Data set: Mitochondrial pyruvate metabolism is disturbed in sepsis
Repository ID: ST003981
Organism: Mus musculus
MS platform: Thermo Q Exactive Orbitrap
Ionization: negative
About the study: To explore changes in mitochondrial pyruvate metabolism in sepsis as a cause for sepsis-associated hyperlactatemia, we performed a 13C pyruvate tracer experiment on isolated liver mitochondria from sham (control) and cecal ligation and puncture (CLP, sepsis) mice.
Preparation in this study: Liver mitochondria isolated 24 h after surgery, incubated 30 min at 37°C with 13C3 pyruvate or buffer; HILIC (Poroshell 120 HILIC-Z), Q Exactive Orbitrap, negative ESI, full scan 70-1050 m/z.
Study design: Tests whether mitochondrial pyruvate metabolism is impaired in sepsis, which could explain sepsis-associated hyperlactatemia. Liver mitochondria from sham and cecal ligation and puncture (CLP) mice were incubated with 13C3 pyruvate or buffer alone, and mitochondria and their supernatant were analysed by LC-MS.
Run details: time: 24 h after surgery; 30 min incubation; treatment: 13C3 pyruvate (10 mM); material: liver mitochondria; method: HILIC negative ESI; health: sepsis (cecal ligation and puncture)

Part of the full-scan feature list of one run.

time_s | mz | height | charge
578 | 541.305 | 5.6e5 | -
579 | 138.067 | 1.0e7 | -
579 | 116.921 | 2.4e6 | -
579 | 99.926 | 2.2e6 | -
579 | 99.009 | 1.8e6 | -
579 | 171.030 | 1.0e6 | -
579 | 160.892 | 9.4e5 | -
579 | 240.870 | 9.2e5 | -
579 | 166.018 | 8.8e5 | -
579 | 156.895 | 8.5e5 | -
579 | 171.986 | 7.6e5 | -
579 | 117.919 | 6.1e5 | -
579 | 137.064 | 5.4e5 | -
579 | 109.029 | 5.3e5 | -
579 | 235.108 | 1.9e6 | -
579 | 172.957 | 1.3e6 | -
579 | 197.006 | 7.1e5 | -
579 | 335.134 | 6.1e5 | -
580 | 300.047 | 1.6e6 | -
581 | 90.019 | 1.5e7 | -
581 | 110.985 | 1.5e7 | -
581 | 98.025 | 5.4e5 | -
581 | 432.046 | 7.1e5 | -
581 | 101.934 | 6.9e5 | -
583 | 99.009 | 1.9e6 | -
583 | 244.093 | 5.7e5 | -
585 | 310.100 | 2.0e6 | 1
585 | 192.988 | 2.2e6 | -
585 | 161.913 | 1.3e6 | -
585 | 220.982 | 6.9e5 | -
585 | 102.028 | 5.0e5 | -
585 | 188.962 | 5.0e5 | -
586 | 100.933 | 5.8e6 | -
586 | 94.980 | 4.6e6 | -
586 | 304.032 | 3.6e6 | 1
586 | 132.923 | 2.0e6 | -
586 | 130.944 | 8.9e6 | -
586 | 105.038 | 3.9e6 | -
586 | 99.009 | 1.7e6 | -
587 | 103.031 | 2.3e6 | 1
587 | 108.996 | 1.1e6 | -
589 | 78.959 | 9.0e6 | -
589 | 216.047 | 1.6e6 | -
589 | 170.042 | 5.5e5 | -
590 | 147.977 | 7.0e5 | -
590 | 254.024 | 6.5e5 | -
590 | 200.016 | 3.8e6 | -
590 | 173.052 | 6.8e5 | -
591 | 223.992 | 3.5e6 | -
591 | 149.064 | 1.5e6 | -
591 | 150.067 | 1.3e6 | -
591 | 209.977 | 1.2e6 | -
591 | 188.016 | 6.1e5 | -
592 | 172.022 | 1.0e7 | 1
592 | 147.057 | 2.3e6 | -
592 | 174.996 | 2.2e6 | -
592 | 265.979 | 1.6e6 | -
592 | 151.070 | 1.5e6 | -
592 | 266.977 | 1.0e6 | -
592 | 160.061 | 1.0e6 | -
592 | 365.153 | 6.5e5 | -
592 | 186.006 | 2.0e6 | -
592 | 285.028 | 7.1e5 | -
593 | 141.017 | 1.5e7 | -
593 | 432.133 | 2.4e6 | 1
593 | 349.231 | 8.2e5 | -
593 | 377.226 | 5.5e5 | -
593 | 205.959 | 4.9e5 | -
593 | 187.995 | 1.4e6 | -
593 | 352.205 | 7.1e5 | -
593 | 432.268 | 5.5e5 | -
594 | 267.975 | 5.7e5 | -
595 | 202.011 | 3.6e6 | -
595 | 202.023 | 2.5e6 | -
595 | 316.033 | 2.0e6 | -
595 | 297.982 | 8.8e5 | -
595 | 130.051 | 7.7e5 | -
595 | 364.241 | 6.0e5 | -
595 | 205.030 | 5.6e5 | -
596 | 133.050 | 2.2e6 | -
596 | 327.988 | 1.1e6 | -
596 | 265.138 | 6.7e5 | -
596 | 380.236 | 6.4e6 | 1
596 | 296.984 | 1.4e6 | -
596 | 298.979 | 5.3e5 | -
597 | 89.015 | 1.5e7 | -
597 | 328.986 | 1.0e6 | -
598 | 219.000 | 7.3e5 | -
601 | 119.035 | 4.9e6 | -
604 | 96.969 | 2.4e6 | -
605 | 295.992 | 5.1e5 | -
605 | 122.045 | 4.1e6 | -
607 | 199.055 | 8.0e6 | -
608 | 119.035 | 4.2e6 | -
609 | 115.040 | 2.6e6 | -
609 | 122.045 | 5.3e6 | -
610 | 92.023 | 8.3e6 | -
610 | 221.037 | 1.3e6 | -
610 | 189.944 | 1.2e6 | -
612 | 119.035 | 4.8e6 | -
612 | 239.047 | 5.5e5 | -
614 | 231.081 | 2.1e6 | -
614 | 107.026 | 1.0e6 | -
614 | 169.062 | 9.5e5 | -
614 | 273.037 | 7.8e5 | -
614 | 221.969 | 7.1e5 | -
615 | 181.044 | 8.8e6 | -
615 | 116.928 | 7.9e6 | -
615 | 122.045 | 6.0e6 | -
615 | 217.065 | 5.5e6 | -
615 | 133.050 | 2.8e6 | -
615 | 115.040 | 2.6e6 | -
615 | 162.019 | 9.7e5 | -
615 | 259.021 | 8.7e5 | -
615 | 398.247 | 8.2e5 | 1
615 | 184.007 | 5.2e5 | -
616 | 199.055 | 1.1e7 | -
616 | 305.016 | 1.2e6 | -
616 | 144.006 | 6.9e5 | -
616 | 198.051 | 5.9e5 | -
616 | 89.770 | 5.4e5 | -
617 | 119.035 | 4.7e6 | -
617 | 207.954 | 5.5e5 | -
617 | 227.147 | 5.3e5 | -
618 | 270.081 | 9.4e5 | -
618 | 252.070 | 6.3e5 | -
620 | 199.055 | 9.9e6 | -
620 | 181.045 | 8.1e6 | -
620 | 122.045 | 5.0e6 | -
621 | 662.100 | 1.4e6 | 1
623 | 90.041 | 1.3e6 | -
624 | 90.010 | 1.5e6 | -
624 | 131.035 | 2.9e6 | -
624 | 90.028 | 1.5e6 | -
624 | 90.024 | 8.1e5 | -
624 | 90.013 | 7.0e5 | -
625 | 212.074 | 5.6e6 | -
625 | 404.103 | 6.3e5 | -
627 | 204.087 | 4.4e6 | -
627 | 146.966 | 1.3e6 | -
628 | 322.042 | 6.1e5 | -
629 | 115.040 | 2.5e6 | -
630 | 90.041 | 8.4e5 | -
630 | 313.098 | 7.1e5 | -
632 | 340.116 | 1.2e6 | -
632 | 137.064 | 8.6e5 | 1
632 | 575.348 | 5.4e5 | -
634 | 368.146 | 1.8e6 | 1
634 | 115.921 | 9.4e6 | -
634 | 265.138 | 9.9e5 | -
635 | 277.121 | 1.3e6 | 1
635 | 297.982 | 5.0e5 | -
636 | 89.996 | 5.7e5 | -
636 | 90.010 | 6.4e5 | -
637 | 116.928 | 1.2e7 | -
637 | 90.028 | 7.1e5 | -
637 | 249.144 | 6.1e5 | -
638 | 229.011 | 3.4e6 | 1
638 | 316.033 | 2.0e6 | -
638 | 432.134 | 1.8e6 | 1
639 | 119.035 | 5.2e6 | -
639 | 265.979 | 8.0e5 | -
640 | 141.017 | 1.2e7 | -
640 | 352.206 | 5.6e5 | -
640 | 103.040 | 1.5e7 | -
640 | 113.024 | 2.2e6 | -
640 | 186.006 | 1.8e6 | -
640 | 147.030 | 5.6e5 | -
640 | 349.158 | 5.0e5 | -
642 | 172.022 | 1.0e7 | -
643 | 174.996 | 3.1e6 | -
643 | 285.028 | 7.1e5 | -
643 | 421.235 | 4.9e5 | -
644 | 216.047 | 1.4e6 | -
644 | 170.042 | 4.9e5 | -
645 | 200.016 | 5.6e6 | -
645 | 254.024 | 7.3e5 | -
645 | 75.009 | 7.6e6 | 1
645 | 89.024 | 5.0e6 | -
645 | 405.213 | 4.9e5 | -
647 | 171.030 | 5.3e5 | -
648 | 201.025 | 9.1e5 | -
648 | 96.969 | 5.0e6 | -
648 | 235.973 | 1.7e6 | -
649 | 234.975 | 2.7e6 | 1
649 | 78.959 | 1.0e6 | -
651 | 193.082 | 8.3e5 | -
651 | 205.071 | 1.2e6 | -
651 | 159.894 | 7.8e5 | -
651 | 145.062 | 7.5e5 | -
652 | 160.892 | 7.2e5 | -
652 | 208.064 | 8.4e5 | -
654 | 161.913 | 1.2e6 | -
654 | 341.106 | 8.2e5 | -
655 | 318.226 | 1.3e6 | -
655 | 146.046 | 8.0e5 | -
656 | 401.128 | 1.7e6 | -
656 | 148.060 | 2.2e6 | -
656 | 149.064 | 1.7e6 | -
658 | 151.071 | 4.0e6 | -
